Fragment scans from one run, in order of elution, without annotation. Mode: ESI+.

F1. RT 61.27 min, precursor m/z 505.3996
m/z 487.5414 intensiteit 100.0, m/z 486.8620 intensiteit 17.8, m/z 151.1581 intensiteit 9.2, m/z 123.1569 intensiteit 8.6, m/z 447.4261 intensiteit 7.6, m/z 235.1954 intensiteit 7.4, m/z 109.1498 intensiteit 6.8, m/z 421.4245 intensiteit 6.7,
m/z 179.0650 intensiteit 5.9, m/z 405.3935 intensiteit 5.3, m/z 463.3748 intensiteit 4.8, m/z 496.9280 intensiteit 4.4, m/z 407.4228 intensiteit 4.3, m/z 417.4214 intensiteit 3.7, m/z 445.4969 intensiteit 3.7, m/z 323.1687 intensiteit 3.6,
m/z 431.1839 intensiteit 3.5, m/z 253.0367 intensiteit 3.4, m/z 139.1827 intensiteit 3.2, m/z 135.1556 intensiteit 2.8, m/z 435.4206 intensiteit 2.8, m/z 351.3433 intensiteit 2.8, m/z 446.6534 intensiteit 2.7, m/z 163.1718 intensiteit 2.7,
m/z 365.4006 intensiteit 2.7, m/z 225.2625 intensiteit 2.5, m/z 127.0095 intensiteit 2.4, m/z 392.4725 intensiteit 2.4

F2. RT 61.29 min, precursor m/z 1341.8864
m/z 1323.8934 intensiteit 100.0, m/z 632.7974 intensiteit 57.2, m/z 874.7811 intensiteit 55.2, m/z 1322.5254 intensiteit 42.9, m/z 748.7878 intensiteit 36.9, m/z 1120.9354 intensiteit 31.8, m/z 958.9131 intensiteit 30.0, m/z 790.8477 intensiteit 22.7,
m/z 926.8306 intensiteit 22.4, m/z 965.9754 intensiteit 22.2, m/z 762.8502 intensiteit 20.2, m/z 1180.2280 intensiteit 19.7, m/z 774.8230 intensiteit 19.6, m/z 657.4333 intensiteit 19.4, m/z 1119.4353 intensiteit 18.5, m/z 1139.0574 intensiteit 17.8,
m/z 1043.5088 intensiteit 13.7, m/z 1287.2708 intensiteit 13.3, m/z 611.2381 intensiteit 12.2, m/z 1221.6936 intensiteit 11.8, m/z 898.6000 intensiteit 11.7, m/z 1297.9987 intensiteit 11.5, m/z 973.5226 intensiteit 11.2, m/z 1291.8773 intensiteit 11.2,
m/z 1200.1161 intensiteit 10.7, m/z 634.7707 intensiteit 10.5, m/z 652.5289 intensiteit 10.3, m/z 1161.8826 intensiteit 10.2

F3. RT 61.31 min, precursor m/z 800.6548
m/z 184.0221 intensiteit 100.0, m/z 659.6306 intensiteit 86.5, m/z 658.6674 intensiteit 19.1, m/z 657.6617 intensiteit 6.5, m/z 782.7437 intensiteit 2.2

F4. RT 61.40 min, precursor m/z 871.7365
m/z 813.6062 intensiteit 100.0, m/z 686.6631 intensiteit 36.1, m/z 812.5612 intensiteit 25.5, m/z 688.6061 intensiteit 13.9, m/z 853.8054 intensiteit 7.7, m/z 689.5591 intensiteit 5.0, m/z 685.9166 intensiteit 3.1, m/z 854.7010 intensiteit 2.8

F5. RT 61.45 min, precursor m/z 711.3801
m/z 337.3300 intensiteit 100.0, m/z 694.2278 intensiteit 66.1, m/z 340.0361 intensiteit 21.5, m/z 319.3372 intensiteit 21.1, m/z 692.9413 intensiteit 9.5, m/z 655.6607 intensiteit 5.3, m/z 587.6941 intensiteit 2.6

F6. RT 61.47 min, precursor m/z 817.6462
m/z 184.0643 intensiteit 100.0, m/z 632.6672 intensiteit 35.1, m/z 185.0721 intensiteit 19.5, m/z 186.0808 intensiteit 7.6, m/z 799.9063 intensiteit 7.4, m/z 631.6605 intensiteit 5.3

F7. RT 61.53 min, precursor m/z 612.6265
m/z 594.6839 intensiteit 100.0, m/z 566.6315 intensiteit 17.5, m/z 324.3670 intensiteit 16.0, m/z 552.6343 intensiteit 13.8, m/z 468.5033 intensiteit 12.3, m/z 352.4268 intensiteit 12.2, m/z 426.4635 intensiteit 12.1, m/z 538.5894 intensiteit 11.3,
m/z 296.3581 intensiteit 11.2, m/z 454.5168 intensiteit 10.9, m/z 524.5166 intensiteit 10.8, m/z 510.5654 intensiteit 9.4, m/z 496.5992 intensiteit 7.9, m/z 578.7020 intensiteit 6.3, m/z 482.5158 intensiteit 6.1, m/z 398.3965 intensiteit 5.9,
m/z 440.4557 intensiteit 5.9, m/z 550.6227 intensiteit 5.7, m/z 595.5526 intensiteit 5.3, m/z 380.4695 intensiteit 5.2, m/z 408.5020 intensiteit 4.7, m/z 312.3567 intensiteit 4.7, m/z 268.3068 intensiteit 4.4, m/z 340.3996 intensiteit 4.1,
m/z 534.6479 intensiteit 4.1, m/z 270.2700 intensiteit 3.8, m/z 576.6755 intensiteit 3.8, m/z 536.6297 intensiteit 3.6

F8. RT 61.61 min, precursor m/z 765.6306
m/z 116.1069 intensiteit 100.0, m/z 368.3525 intensiteit 41.5, m/z 123.1168 intensiteit 15.4, m/z 311.2945 intensiteit 7.9, m/z 142.1226 intensiteit 6.6, m/z 394.3680 intensiteit 4.9, m/z 765.6349 intensiteit 4.8, m/z 184.0734 intensiteit 4.8,
m/z 102.1276 intensiteit 4.2, m/z 450.4299 intensiteit 3.8, m/z 198.1855 intensiteit 2.6, m/z 102.0911 intensiteit 2.4

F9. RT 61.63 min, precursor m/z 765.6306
m/z 368.3511 intensiteit 100.0, m/z 481.3680 intensiteit 84.1, m/z 690.5643 intensiteit 72.7, m/z 580.5975 intensiteit 57.6, m/z 568.5242 intensiteit 31.5, m/z 747.6131 intensiteit 20.8, m/z 709.6108 intensiteit 20.6, m/z 667.4509 intensiteit 14.7,
m/z 394.3394 intensiteit 13.9, m/z 691.6039 intensiteit 12.6, m/z 198.1826 intensiteit 11.0, m/z 311.3447 intensiteit 10.0, m/z 450.3579 intensiteit 9.8, m/z 316.2234 intensiteit 8.7, m/z 748.6328 intensiteit 8.3, m/z 396.4613 intensiteit 8.0,
m/z 579.5490 intensiteit 7.8, m/z 369.3773 intensiteit 7.2, m/z 340.2864 intensiteit 6.1, m/z 492.4244 intensiteit 5.2, m/z 292.2451 intensiteit 4.5, m/z 730.6815 intensiteit 4.4, m/z 624.6005 intensiteit 4.4, m/z 184.0466 intensiteit 3.8,
m/z 482.5108 intensiteit 3.6, m/z 678.5933 intensiteit 3.6, m/z 494.3687 intensiteit 3.5, m/z 406.3798 intensiteit 3.2

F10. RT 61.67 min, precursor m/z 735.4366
m/z 379.4352 intensiteit 100.0, m/z 718.3336 intensiteit 47.9, m/z 361.3745 intensiteit 35.1, m/z 322.0280 intensiteit 26.5, m/z 184.1784 intensiteit 11.3, m/z 378.7136 intensiteit 7.9, m/z 716.8545 intensiteit 4.6

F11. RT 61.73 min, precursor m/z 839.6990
m/z 184.0643 intensiteit 100.0, m/z 469.5743 intensiteit 37.3, m/z 821.8044 intensiteit 27.5, m/z 468.5705 intensiteit 24.2, m/z 780.6611 intensiteit 22.8, m/z 654.6367 intensiteit 15.1, m/z 470.5330 intensiteit 11.2, m/z 779.6104 intensiteit 8.2,
m/z 656.6426 intensiteit 3.8

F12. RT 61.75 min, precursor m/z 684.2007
m/z 341.0182 intensiteit 100.0, m/z 359.0287 intensiteit 87.3, m/z 355.0704 intensiteit 72.1, m/z 221.0847 intensiteit 49.0, m/z 429.0889 intensiteit 43.8, m/z 149.0451 intensiteit 30.5, m/z 225.0433 intensiteit 30.0, m/z 285.0098 intensiteit 20.5,
m/z 281.0513 intensiteit 18.0, m/z 400.9854 intensiteit 17.1, m/z 239.0952 intensiteit 17.0, m/z 299.0620 intensiteit 14.1, m/z 266.9995 intensiteit 8.6, m/z 207.0326 intensiteit 7.9, m/z 475.0036 intensiteit 7.8, m/z 147.0658 intensiteit 7.6,
m/z 223.0638 intensiteit 7.2, m/z 418.9958 intensiteit 5.7, m/z 167.0555 intensiteit 4.9, m/z 415.0363 intensiteit 3.6, m/z 295.1035 intensiteit 3.3, m/z 324.9864 intensiteit 2.5, m/z 489.0558 intensiteit 2.4

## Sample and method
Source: Homo sapiens
Instrument: LTQ Orbitrap Velos
Sample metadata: treatment: mock infection; time: 48 h; extract: MPLEx chloroform phase (lipids); material: primary human microvascular endothelial cells; method: lipidomics, positive mode, HSS T3 column, LTQ Orbitrap Velos
Dataset: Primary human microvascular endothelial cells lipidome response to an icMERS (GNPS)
